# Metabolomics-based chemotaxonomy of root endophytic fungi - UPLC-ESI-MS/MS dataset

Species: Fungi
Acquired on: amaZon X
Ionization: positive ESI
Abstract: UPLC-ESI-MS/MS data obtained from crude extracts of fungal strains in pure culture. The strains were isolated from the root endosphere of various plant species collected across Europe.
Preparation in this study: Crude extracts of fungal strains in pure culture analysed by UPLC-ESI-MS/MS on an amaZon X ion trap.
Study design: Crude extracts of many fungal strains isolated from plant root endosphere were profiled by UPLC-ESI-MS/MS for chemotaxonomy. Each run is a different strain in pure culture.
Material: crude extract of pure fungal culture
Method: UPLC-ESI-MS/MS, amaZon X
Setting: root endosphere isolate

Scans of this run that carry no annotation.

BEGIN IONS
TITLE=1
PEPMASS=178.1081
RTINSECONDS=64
157.9262 11
158.9562 100
159.9858 5
160.9151 10
END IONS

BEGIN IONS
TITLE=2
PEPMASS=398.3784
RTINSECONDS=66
253.1213 62
254.1490 57
263.9871 50
271.1094 71
272.0900 37
307.9697 55
309.8935 32
310.1149 47
311.0349 49
312.2104 30
336.9557 30
337.4155 40
338.1416 39
338.9715 40
341.2671 33
350.9348 53
359.9059 60
361.0044 46
363.3471 59
371.4445 39
378.2595 85
379.1254 97
379.3361 70
379.8721 41
380.1316 88
381.1587 100
389.4058 32
389.9155 31
END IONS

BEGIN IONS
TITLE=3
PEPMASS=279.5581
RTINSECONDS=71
109.0857 13
135.0819 24
145.1062 19
146.1058 14
149.1268 25
151.0330 16
154.1054 13
167.1273 28
177.1415 43
180.0539 14
181.0534 22
191.0620 23
195.0816 14
201.1671 21
208.0855 63
209.1024 35
219.0310 100
220.0361 78
232.9958 14
234.0407 21
238.1992 29
242.1063 17
243.0464 25
259.8800 14
260.1686 19
261.0588 32
261.9706 22
262.2325 16
END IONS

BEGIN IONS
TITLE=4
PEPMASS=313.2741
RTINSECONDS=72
123.1553 23
137.1548 41
146.1391 27
151.1870 24
172.1892 22
197.0135 30
219.1338 48
236.0063 35
237.2265 29
238.9365 28
239.2062 57
251.1909 38
253.2334 28
253.7613 24
255.0634 29
256.8040 25
257.1624 27
265.1685 23
267.2501 57
274.0858 35
277.1281 23
279.2812 20
285.0765 22
289.7250 25
293.1774 67
294.1359 100
295.0948 52
303.1472 22
END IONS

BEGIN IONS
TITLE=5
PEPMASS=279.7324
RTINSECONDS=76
121.1308 16
125.0669 11
149.0669 57
159.0590 19
167.0579 31
173.1082 15
176.9600 11
180.0160 27
182.0217 10
191.0936 17
195.1515 25
204.8306 15
205.0761 22
207.0040 16
208.0766 59
209.1611 22
218.9797 100
220.0180 74
232.9916 15
237.0508 20
237.2950 16
243.0849 29
244.1077 15
256.8293 12
258.9739 13
259.8444 15
261.1924 23
262.0911 20
END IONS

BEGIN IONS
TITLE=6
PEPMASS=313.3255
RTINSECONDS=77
123.1456 33
125.0975 32
133.0088 28
137.0688 42
151.0816 32
159.0823 31
179.1487 32
182.9905 39
187.2064 27
214.9692 28
227.1019 27
235.9951 41
239.1132 26
241.2627 30
256.0183 26
257.1856 86
268.0946 26
272.0861 37
276.1247 41
277.1412 29
279.1708 35
293.1170 37
293.3253 28
294.0748 98
294.3506 34
295.1255 100
295.9922 43
296.8783 27
END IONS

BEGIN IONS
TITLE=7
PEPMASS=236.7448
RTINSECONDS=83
121.1435 15
131.0843 17
145.1279 15
156.9156 12
159.0919 19
165.0669 60
173.1012 70
175.0847 20
176.0323 17
177.0179 33
177.9783 14
185.1489 15
189.1011 44
190.1143 11
191.0993 34
191.9509 11
192.9463 12
195.0378 76
199.1912 12
202.0396 10
206.9983 83
207.9898 18
213.8570 11
217.1228 59
218.0873 61
219.0189 100
220.0214 12
221.0811 10
END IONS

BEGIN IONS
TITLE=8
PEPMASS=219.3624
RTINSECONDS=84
159.0673 100
161.0826 51
170.1469 34
172.9921 41
176.9887 65
189.0247 74
189.8032 27
190.8657 34
191.0690 25
196.7721 56
201.1656 83
202.0544 29
209.0402 38
209.7931 45
216.9128 60
END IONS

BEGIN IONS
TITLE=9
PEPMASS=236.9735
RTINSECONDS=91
121.0962 8
122.0939 8
123.0625 9
131.0754 22
136.0352 8
147.1269 5
159.0833 16
165.0653 93
173.0773 52
175.1109 28
176.0539 11
177.0544 37
187.0421 6
189.1579 13
190.0960 11
191.0157 28
193.8679 7
195.0503 95
199.1624 9
202.0064 9
203.0869 8
207.0146 67
208.0379 6
211.9385 6
217.1177 48
217.8978 11
218.2002 13
219.0251 100
END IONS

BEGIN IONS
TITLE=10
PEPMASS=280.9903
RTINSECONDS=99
105.1200 29
123.1490 33
137.0615 37
149.0192 63
159.0871 27
168.0735 32
169.0759 20
180.0180 74
180.8860 24
181.0790 29
187.0980 21
194.9595 22
204.9963 97
206.9911 50
207.9738 26
209.0975 43
219.0535 74
219.9932 100
221.0326 65
243.1879 25
243.9043 27
245.2499 20
249.0645 30
260.9509 27
261.2420 75
261.9651 27
263.2578 78
264.0327 22
END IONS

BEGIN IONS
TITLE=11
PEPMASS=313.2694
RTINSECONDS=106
107.1064 36
123.1559 56
133.1682 39
169.1469 29
172.0020 23
181.1123 43
188.0842 31
218.9951 33
219.1958 26
220.2111 23
220.8953 36
226.1093 23
227.1009 56
237.1505 24
239.2563 28
239.9392 41
251.0655 36
257.3182 100
259.9569 23
277.0474 38
282.1319 27
284.9975 45
293.2198 50
294.2663 27
294.9677 48
295.1971 48
299.3030 23
301.9943 28
END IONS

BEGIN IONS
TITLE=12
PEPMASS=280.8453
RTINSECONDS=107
125.1033 26
131.0843 14
137.1100 54
149.0750 32
174.8902 15
178.1918 16
180.0082 77
181.0784 26
193.0966 22
205.1318 17
208.0979 44
219.0626 53
219.9707 100
221.1060 21
223.1680 14
233.0246 22
236.9976 26
243.1639 34
244.2153 14
245.1786 39
248.0680 14
249.9788 23
252.0334 18
261.0609 33
262.0617 33
263.0741 29
265.1103 14
278.9427 19
END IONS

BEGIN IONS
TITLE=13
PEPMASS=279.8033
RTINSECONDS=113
123.1213 14
131.0708 9
135.1352 16
137.1730 11
149.0313 42
163.0908 19
173.0429 14
177.0786 11
180.0738 15
181.1040 15
187.2001 12
191.0401 21
195.0872 9
207.1006 13
208.0527 43
218.0563 12
219.0464 100
220.0479 34
220.9828 11
250.0633 17
250.7876 10
259.9172 12
260.2113 13
261.0976 29
262.1158 29
262.9946 13
265.0632 10
276.3344 11
END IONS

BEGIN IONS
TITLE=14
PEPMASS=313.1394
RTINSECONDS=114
103.1313 17
121.0328 22
137.0446 18
192.0410 32
198.9595 18
206.9623 19
219.0084 100
220.0749 22
237.2240 55
242.2435 16
245.0835 18
257.2531 37
258.2470 21
264.9878 22
267.1078 23
267.8097 19
269.0545 21
279.1629 63
283.0796 19
286.8080 19
293.0941 69
294.1343 24
295.1150 72
297.8937 18
298.9796 20
303.0530 18
307.0843 32
311.2529 18
END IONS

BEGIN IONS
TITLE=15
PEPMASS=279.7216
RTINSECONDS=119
107.0801 26
109.1324 18
121.1553 13
131.0650 15
137.0673 26
145.1106 17
149.0164 44
151.0799 11
153.0897 15
159.1944 12
163.1046 27
167.0466 22
169.0770 22
177.0789 33
180.0333 36
181.1236 17
205.0202 47
208.0984 38
209.0693 32
219.0469 100
220.0090 72
223.1261 11
243.8520 12
249.9486 12
260.0190 14
260.9296 31
267.1126 16
271.0534 12
END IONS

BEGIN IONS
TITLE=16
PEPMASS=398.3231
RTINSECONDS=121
226.1396 29
253.1842 52
254.1699 33
269.0733 35
271.0479 76
297.1382 31
299.1332 36
308.1177 39
316.2760 31
337.3087 67
338.3258 47
339.0826 36
353.0224 78
353.9724 28
361.0856 52
363.3097 100
368.4563 31
371.0474 33
376.3594 32
376.8809 37
378.2975 94
379.1041 67
380.1100 50
380.8766 38
381.1687 69
382.1688 63
383.3270 37
393.2573 34
END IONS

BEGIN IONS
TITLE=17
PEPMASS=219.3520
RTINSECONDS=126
122.9589 25
143.1053 53
154.0531 30
173.0531 33
177.1375 33
191.0170 29
192.0912 25
197.9280 36
199.0869 95
201.1638 47
201.8655 39
207.9164 100
END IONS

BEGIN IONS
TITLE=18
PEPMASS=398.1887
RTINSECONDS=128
159.2067 26
199.1671 24
224.9942 25
236.0228 30
253.1607 57
263.9404 27
269.2018 34
271.2045 51
299.0415 33
309.8613 33
311.1246 26
337.2999 53
343.1611 28
351.0299 31
362.1879 24
362.9403 28
363.2405 65
364.2689 42
365.1711 36
374.7108 24
376.7231 36
378.2734 100
379.0669 32
380.3036 37
381.0242 24
386.4130 32
387.1335 27
392.9635 29
END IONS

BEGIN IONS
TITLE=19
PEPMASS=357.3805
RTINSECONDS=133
129.1261 12
171.1151 22
191.0203 12
228.0531 15
239.2092 12
265.2612 16
285.2472 83
286.2945 34
291.7587 12
310.2741 16
311.2108 19
311.9299 23
313.3532 13
316.8445 18
319.2094 12
320.3867 19
320.9792 18
322.2072 17
328.2072 18
329.1143 29
332.9177 11
338.0006 34
338.2720 26
339.1389 100
340.2104 58
341.0325 13
343.8727 14
355.3568 16
END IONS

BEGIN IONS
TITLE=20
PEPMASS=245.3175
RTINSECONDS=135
105.1039 34
120.0998 100
120.9578 23
135.0843 24
143.0691 26
147.1468 27
161.1167 57
173.1026 23
181.0125 32
184.9306 33
199.0531 29
200.0858 21
209.1483 52
213.9283 21
215.2043 62
217.1725 92
221.2314 25
225.1065 74
225.9438 69
226.9699 66
228.9798 43
229.1923 32
229.8968 34
230.0933 53
END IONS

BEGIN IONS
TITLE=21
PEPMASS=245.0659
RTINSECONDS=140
102.1350 20
120.0650 100
130.0462 22
134.9361 18
136.0527 20
144.0218 25
145.1134 28
181.0883 16
185.0156 36
188.0215 16
197.0797 16
200.0310 21
201.1192 33
202.9276 16
207.0405 36
214.8957 25
217.1250 42
218.2720 18
221.8435 30
223.9122 16
225.0254 48
226.0022 24
227.0432 68
228.1751 20
234.7719 19
END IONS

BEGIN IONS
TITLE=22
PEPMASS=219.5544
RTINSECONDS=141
135.0800 39
155.9905 30
161.0556 29
176.9203 36
190.9731 100
192.1779 34
193.2107 24
200.0067 41
200.9350 29
201.2345 50
201.8657 37
205.0163 26
END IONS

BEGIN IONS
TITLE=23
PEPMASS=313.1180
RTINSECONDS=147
123.1406 41
151.1214 17
172.2076 26
187.1311 16
219.0841 100
233.0529 15
237.1966 34
251.0698 32
251.9104 17
252.2292 16
253.1359 24
257.1843 23
265.0473 27
266.1040 19
267.0754 22
271.0602 16
279.1183 53
285.0881 19
285.9109 17
293.1419 57
293.8034 20
294.1657 14
295.1398 44
295.9305 25
300.1454 15
302.1780 16
303.7762 20
310.3658 21
END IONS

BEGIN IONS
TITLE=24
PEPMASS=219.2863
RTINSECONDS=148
141.0190 31
147.0138 34
161.0586 30
173.0714 66
189.0981 31
191.1009 100
197.2094 34
198.9891 48
201.1334 62
203.0347 39
207.9616 41
208.9307 72
END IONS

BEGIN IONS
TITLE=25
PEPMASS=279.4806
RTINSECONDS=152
121.0982 16
123.1592 15
131.0735 19
133.0978 15
135.1067 11
148.9682 17
170.0219 11
177.0560 17
177.2123 18
179.0807 13
187.0919 20
191.0506 11
204.1025 11
208.0134 49
209.0545 20
219.0233 100
220.0444 53
233.0103 20
236.9960 13
243.1356 22
244.1291 16
249.0336 12
252.0551 11
260.0016 31
261.1756 27
263.2722 17
276.3349 13
277.2592 13
END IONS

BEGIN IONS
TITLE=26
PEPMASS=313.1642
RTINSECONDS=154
109.1482 50
123.0933 35
211.1428 31
219.0214 100
225.0743 21
227.0338 34
228.0888 18
235.9412 31
237.1504 45
239.7417 25
244.0218 20
252.0275 21
253.1498 28
257.2490 48
265.0602 22
268.1887 25
269.1345 58
271.0053 19
274.0218 20
275.1295 20
276.1055 20
277.0311 18
287.9674 26
293.0267 58
293.2163 32
293.9206 27
295.1180 66
299.0722 33
END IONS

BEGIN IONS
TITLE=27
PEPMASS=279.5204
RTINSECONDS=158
107.0616 11
121.1465 15
123.1111 13
145.1004 9
149.1142 15
151.0758 15
159.1111 10
161.0961 8
165.0877 11
167.0863 13
179.9915 20
189.0220 10
191.0601 19
201.1206 10
204.8519 25
207.0540 8
208.0902 23
209.0327 23
217.9791 13
219.0307 100
220.0174 43
223.1941 7
224.9829 9
234.0767 17
260.0526 15
261.0711 27
270.0684 10
277.9731 19
END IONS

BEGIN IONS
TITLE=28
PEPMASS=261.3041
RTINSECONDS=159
103.1065 41
107.1276 26
109.0698 20
125.1098 28
140.0819 26
143.0519 54
144.0952 28
150.0994 23
151.0776 77
168.0935 79
186.0503 99
187.1793 29
190.1478 21
192.9656 27
193.9310 45
199.0099 21
211.0780 100
215.1792 30
216.8937 23
222.9934 22
225.0861 22
228.9895 83
230.8728 39
237.8918 31
241.0204 94
241.8890 59
243.0819 48
245.0122 22
END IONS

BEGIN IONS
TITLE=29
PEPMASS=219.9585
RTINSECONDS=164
121.0842 4
133.0272 8
135.0842 10
147.0218 6
161.1182 56
175.9905 4
178.0941 9
190.8602 12
191.2446 4
198.9634 10
200.2001 4
200.8045 4
201.1686 4
202.0676 100
203.0468 6
208.9282 6
209.8342 6
END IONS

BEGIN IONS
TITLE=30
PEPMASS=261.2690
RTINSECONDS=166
109.1160 21
146.9138 35
148.0311 52
150.0956 51
151.1156 46
168.0745 64
171.8293 23
175.1389 42
182.9203 35
186.1924 69
187.0613 61
189.8744 24
190.9704 27
194.0114 54
213.1165 21
215.2407 22
223.0412 100
231.0895 44
241.0902 40
241.8347 24
242.0467 82
242.7372 49
242.9919 91
243.1674 75
243.9090 42
244.1727 32
247.0026 34
250.0772 26
END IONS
